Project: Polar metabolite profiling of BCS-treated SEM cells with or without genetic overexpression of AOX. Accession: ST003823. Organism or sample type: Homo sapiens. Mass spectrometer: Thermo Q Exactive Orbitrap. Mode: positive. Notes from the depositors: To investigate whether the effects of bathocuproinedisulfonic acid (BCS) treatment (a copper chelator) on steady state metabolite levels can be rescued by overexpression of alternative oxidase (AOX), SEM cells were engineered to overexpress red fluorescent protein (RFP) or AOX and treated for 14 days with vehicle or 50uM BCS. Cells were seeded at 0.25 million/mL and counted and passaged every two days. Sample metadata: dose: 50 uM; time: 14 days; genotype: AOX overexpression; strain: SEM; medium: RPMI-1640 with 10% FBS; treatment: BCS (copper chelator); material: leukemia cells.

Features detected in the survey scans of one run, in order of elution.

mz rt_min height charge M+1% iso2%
173.164 9.64 6.3e4 - - -
200.164 9.64 6.1e4 - - -
144.102 9.64 5.0e4 - - -
242.076 9.66 1.9e5 - - -
244.165 9.66 1.5e5 - - -
87.091 9.66 1.4e5 - - -
233.174 9.66 1.2e5 - - -
178.023 9.66 1.2e5 - - -
202.180 9.66 1.1e5 - - -
228.231 9.66 8.5e4 - - -
184.180 9.66 8.4e4 - - -
144.047 9.66 7.8e4 - - -
359.146 9.66 6.3e4 - - -
147.168 9.66 6.3e4 - - -
169.122 9.66 5.1e4 - - -
538.133 9.69 3.0e5 - - -
194.084 9.69 1.3e5 - - -
353.106 9.69 1.2e5 - - -
353.095 9.69 8.8e4 - - -
460.202 9.69 8.5e4 - - -
250.092 9.71 2.8e5 - - -
361.088 9.71 1.9e5 - - -
284.031 9.71 1.4e5 - - -
252.049 9.71 7.2e4 - - -
445.976 9.71 5.4e4 - - -
516.151 9.74 2.9e5 - - -
184.004 9.74 2.6e5 - - -
95.101 9.74 7.7e4 - - -
80.973 9.76 1.5e5 - - -
363.186 9.76 9.2e4 - - -
272.137 9.76 9.0e4 - - -
131.162 9.76 8.9e4 - - -
421.320 9.76 8.9e4 - - -
663.449 9.76 8.7e4 - - -
166.062 9.76 8.1e4 - - -
107.070 9.76 7.9e4 - - -
353.121 9.76 7.7e4 - - -
572.183 9.76 7.2e4 - - -
200.037 9.76 6.8e4 - - -
91.783 9.76 6.5e4 - - -
